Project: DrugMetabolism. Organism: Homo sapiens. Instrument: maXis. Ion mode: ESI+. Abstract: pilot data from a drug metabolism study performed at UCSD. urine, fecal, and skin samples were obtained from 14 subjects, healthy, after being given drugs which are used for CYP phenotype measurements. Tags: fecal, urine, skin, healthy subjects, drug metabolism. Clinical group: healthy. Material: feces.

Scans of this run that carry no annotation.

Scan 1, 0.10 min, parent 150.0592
# Mass, Relative
104.995, 29
105.030, 100
111.964, 22
150.062, 85

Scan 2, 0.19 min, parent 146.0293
# Mass, Relative
77.066, 7
82.040, 5
84.052, 5
84.077, 70
85.081, 4
91.069, 17
96.060, 5
97.024, 13
100.035, 6
100.070, 5
101.104, 7
104.946, 4
104.997, 6
105.067, 20
110.056, 5
113.104, 4
114.073, 56
115.034, 5
118.945, 4
122.864, 5
123.076, 31
126.032, 4
126.077, 4
127.037, 4
128.020, 6
128.069, 7
129.071, 7
130.063, 8
130.084, 100
130.972, 4
134.064, 6
137.112, 4
142.085, 3
142.986, 5
144.045, 5
146.031, 5

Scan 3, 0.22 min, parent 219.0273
# Mass, Relative
84.076, 13
97.026, 8
127.035, 6
143.979, 6
145.047, 8
147.016, 6
147.076, 15
148.047, 11
148.065, 11
154.041, 8
154.086, 6
159.042, 6
171.930, 7
172.048, 6
173.095, 8
182.030, 14
183.094, 8
189.057, 6
189.118, 8
189.995, 6
195.045, 6
198.058, 12
200.043, 15
200.077, 6
200.104, 12
200.147, 6
201.089, 33
201.138, 7
203.067, 19
204.083, 7
208.058, 9
211.049, 7
211.104, 9
213.172, 6
219.029, 100

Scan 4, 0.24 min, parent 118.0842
# Mass, Relative
81.030, 1
83.026, 1
83.044, 1
100.072, 12
101.058, 41
102.057, 2
116.068, 2
118.084, 100

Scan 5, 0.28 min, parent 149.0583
# Mass, Relative
84.041, 29
85.030, 3
88.036, 3
102.053, 19
104.048, 12
105.030, 8
105.041, 6
105.862, 1
128.021, 2
130.025, 1
130.049, 28
131.054, 4
132.004, 2
133.030, 13
134.035, 2
149.058, 100

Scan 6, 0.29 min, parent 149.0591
# Mass, Relative
84.041, 13
88.042, 3
89.006, 3
102.052, 17
103.054, 2
104.050, 29
105.027, 5
111.018, 2
125.001, 2
130.048, 23
131.051, 5
132.001, 1
132.051, 2
133.029, 12
139.040, 3
149.060, 100

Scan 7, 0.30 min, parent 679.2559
# Mass, Relative
148.063, 10
163.069, 8
173.078, 9
183.033, 5
189.024, 7
292.101, 8
312.084, 8
314.058, 6
314.087, 7
325.112, 10
335.132, 8
337.106, 51
338.113, 22
341.982, 8
344.091, 7
356.120, 7
365.138, 100
366.123, 7
409.039, 7
423.088, 10
425.106, 11
425.211, 9
434.117, 17
435.517, 8
447.073, 5
495.546, 6
499.099, 7
529.599, 9
532.052, 10
532.904, 5
535.140, 15
584.039, 8
596.682, 7
621.997, 5
658.131, 5
677.145, 5

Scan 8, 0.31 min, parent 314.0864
# Mass, Relative
98.058, 2
105.037, 6
118.083, 2
128.069, 2
132.009, 3
149.020, 1
149.058, 100
150.061, 6
156.073, 2
169.060, 1
176.057, 2
184.084, 1
186.088, 1
192.035, 4
196.057, 2
207.064, 2
220.000, 2
224.053, 2
228.071, 1
232.968, 1
248.097, 2
249.083, 2
250.066, 2
251.040, 2
265.098, 1
266.076, 1
267.040, 1
270.994, 2
278.060, 2
279.066, 2
289.001, 2
294.104, 3
296.077, 14
299.103, 1
312.071, 2
314.087, 59

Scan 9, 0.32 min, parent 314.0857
# Mass, Relative
85.025, 2
95.084, 2
105.028, 3
112.057, 2
124.011, 2
130.055, 2
134.057, 2
137.059, 2
149.030, 2
149.058, 86
150.068, 3
153.045, 2
166.099, 1
171.103, 2
177.127, 1
224.054, 3
224.078, 2
228.064, 2
245.042, 1
246.030, 2
248.095, 1
259.036, 2
268.084, 2
270.016, 1
276.091, 9
277.095, 2
294.100, 7
295.099, 2
296.077, 31
297.076, 6
298.142, 2
300.047, 1
300.085, 2
305.046, 2
312.195, 2
314.086, 100

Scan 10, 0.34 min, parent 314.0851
# Mass, Relative
84.039, 1
105.032, 5
136.066, 2
149.017, 1
149.059, 100
150.059, 3
151.122, 1
152.055, 3
160.061, 1
163.059, 1
179.058, 2
183.961, 2
185.052, 1
192.032, 2
203.106, 3
206.038, 2
206.112, 2
207.108, 2
219.018, 1
220.074, 3
249.119, 2
264.094, 1
271.031, 1
276.094, 1
277.089, 2
278.126, 3
286.135, 1
294.098, 2
295.100, 2
296.077, 10
297.007, 1
297.075, 2
307.930, 1
312.161, 3
314.085, 34

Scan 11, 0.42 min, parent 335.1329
# Mass, Relative
113.069, 1
149.061, 4
150.063, 4
164.981, 1
173.076, 2
185.036, 1
215.102, 1
216.106, 1
219.131, 1
225.053, 1
225.078, 1
229.119, 1
241.108, 1
262.004, 1
266.996, 1
289.114, 1
290.963, 1
294.160, 1
302.032, 1
304.131, 1
309.000, 2
317.272, 1
329.074, 1
333.041, 1
333.144, 1
333.185, 1
335.134, 100

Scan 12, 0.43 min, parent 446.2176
# Mass, Relative
86.095, 22
113.077, 2
132.071, 3
132.100, 100
133.102, 3
149.058, 11
151.097, 3
153.036, 2
181.067, 4
189.932, 3
228.133, 4
234.077, 3
239.139, 2
245.113, 3
266.110, 2
273.129, 3
276.163, 4
294.952, 2
319.124, 3
331.924, 4
345.872, 3
371.078, 2
396.923, 2
405.079, 3
416.942, 3
417.840, 4
444.071, 3
444.202, 2

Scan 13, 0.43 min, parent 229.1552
# Mass, Relative
105.028, 2
128.954, 4
133.014, 3
139.057, 2
142.085, 15
147.034, 3
149.053, 5
163.940, 2
167.031, 3
172.142, 3
178.054, 2
183.115, 2
186.940, 3
191.042, 4
193.134, 2
211.100, 4
212.096, 2
219.083, 3
229.155, 100

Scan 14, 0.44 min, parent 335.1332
# Mass, Relative
107.067, 1
149.058, 3
150.065, 2
151.083, 1
163.068, 1
173.087, 1
173.125, 1
174.070, 1
187.106, 1
187.129, 1
193.068, 1
195.095, 1
210.974, 1
212.027, 1
214.961, 1
215.108, 1
216.042, 1
224.059, 1
229.130, 1
250.925, 1
253.141, 1
255.118, 1
258.090, 1
263.882, 1
267.047, 1
269.054, 1
289.125, 1
297.252, 1
301.092, 1
311.862, 1
316.105, 1
316.164, 1
317.160, 1
326.171, 1
333.186, 1
335.131, 100

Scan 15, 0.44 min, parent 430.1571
# Mass, Relative
85.023, 5
132.107, 7
136.057, 4
137.058, 9
150.060, 4
173.072, 4
199.074, 5
202.052, 4
213.088, 6
244.131, 4
249.074, 7
250.064, 5
262.023, 8
262.095, 23
270.044, 4
280.109, 4
294.058, 4
296.103, 29
298.115, 100
299.086, 5
299.116, 9
313.172, 5
331.128, 4
337.174, 5
361.902, 5
370.018, 4
377.153, 5
387.820, 5
392.022, 4
401.046, 5
401.115, 5
402.236, 8
413.071, 5
428.057, 4
428.150, 6
430.158, 48

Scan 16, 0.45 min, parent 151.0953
# Mass, Relative
89.056, 100
90.062, 11
107.064, 5
133.084, 12
134.029, 15
134.944, 8
146.998, 7
151.095, 57

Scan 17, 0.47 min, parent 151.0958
# Mass, Relative
88.011, 4
89.056, 100
107.065, 7
133.084, 28
136.993, 3
151.096, 57

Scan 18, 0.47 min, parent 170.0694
# Mass, Relative
89.056, 5
113.035, 24
122.039, 4
134.101, 5
145.014, 5
147.814, 5
148.055, 19
148.988, 6
170.071, 100

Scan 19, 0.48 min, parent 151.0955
# Mass, Relative
89.057, 100
90.062, 4
106.047, 3
107.067, 6
109.994, 2
113.031, 3
126.985, 3
133.083, 13
146.989, 3
151.095, 71

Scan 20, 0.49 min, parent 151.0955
# Mass, Relative
89.057, 100
90.056, 2
107.067, 3
130.090, 2
133.084, 10
141.006, 2
151.094, 53

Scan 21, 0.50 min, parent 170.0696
# Mass, Relative
89.055, 3
113.035, 18
114.033, 3
115.022, 3
119.000, 4
119.099, 5
122.040, 7
126.041, 6
127.072, 3
146.068, 2
148.055, 13
152.120, 3
170.070, 100

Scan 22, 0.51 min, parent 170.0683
# Mass, Relative
83.045, 4
84.949, 3
107.079, 3
110.065, 4
113.034, 18
126.953, 4
131.089, 3
133.034, 6
135.050, 5
147.030, 4
148.059, 15
151.027, 5
152.098, 7
161.028, 5
163.065, 5
167.032, 6
170.071, 100

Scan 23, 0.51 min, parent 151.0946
# Mass, Relative
89.057, 100
102.053, 8
107.069, 8
133.087, 24
134.014, 6
146.030, 7

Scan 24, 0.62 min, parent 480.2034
# Mass, Relative
107.049, 9
120.075, 26
121.075, 14
131.083, 9
149.060, 7
166.086, 100
167.071, 8
167.096, 9
169.087, 8
178.994, 14
220.103, 6
266.045, 6
277.071, 5
290.134, 7
293.082, 5
337.107, 13
342.121, 7
371.088, 7
383.997, 8
391.020, 5
392.355, 7
412.108, 10
416.173, 6
443.383, 13
477.252, 5

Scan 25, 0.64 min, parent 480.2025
# Mass, Relative
120.079, 33
121.077, 5
149.040, 3
166.084, 100
167.087, 16
174.902, 6
179.973, 5
217.901, 6
221.062, 6
229.119, 3
230.144, 6
235.144, 4
287.022, 5
290.133, 4
317.009, 3
317.067, 5
318.122, 3
337.086, 4
365.126, 3
367.002, 4
413.973, 5
424.906, 4
435.058, 4
449.855, 6
477.219, 5
478.223, 4

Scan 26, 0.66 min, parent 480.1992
# Mass, Relative
120.076, 19
149.072, 7
150.050, 11
166.085, 100
167.031, 6
167.092, 18
231.122, 7
234.172, 7
261.078, 8
312.152, 6
313.202, 12
361.132, 7
389.131, 8
390.919, 8
423.183, 6
430.024, 6
440.938, 6
442.175, 7
448.664, 9
477.127, 9

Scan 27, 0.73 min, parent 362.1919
# Mass, Relative
84.076, 14
120.066, 20
163.078, 100
165.081, 12
175.055, 16
201.127, 20
215.060, 14
215.142, 27
215.189, 32
231.059, 18
243.119, 20
244.155, 23
279.960, 15
289.942, 16
290.910, 19
294.007, 34
296.908, 14
326.167, 14
330.018, 20
331.008, 19
344.192, 13
360.187, 24

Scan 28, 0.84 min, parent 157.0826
# Mass, Relative
88.949, 7
106.987, 11
125.003, 7
133.978, 14
134.021, 6
142.984, 5
153.956, 7
157.084, 100

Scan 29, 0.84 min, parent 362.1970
# Mass, Relative
120.066, 29
146.066, 21
163.041, 24
163.076, 100
164.081, 23
172.058, 26
183.213, 24
187.143, 21
197.127, 43
208.862, 24
215.144, 45
225.121, 26
232.074, 18
243.115, 21
243.141, 67
249.199, 33
270.011, 30
290.953, 22
295.844, 21
298.118, 29
299.011, 19
317.139, 37
337.049, 21
339.226, 18
345.174, 21

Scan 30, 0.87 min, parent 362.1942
# Mass, Relative
105.031, 10
118.054, 11
120.062, 26
128.949, 11
160.982, 10
163.072, 100
164.079, 13
171.123, 12
197.129, 16
202.083, 9
215.140, 21
216.139, 18
225.115, 8
240.933, 12
243.131, 13
250.091, 9
302.137, 11
309.121, 9
326.189, 10
327.298, 10
338.897, 8
344.113, 8
348.990, 12
349.703, 8
351.025, 9
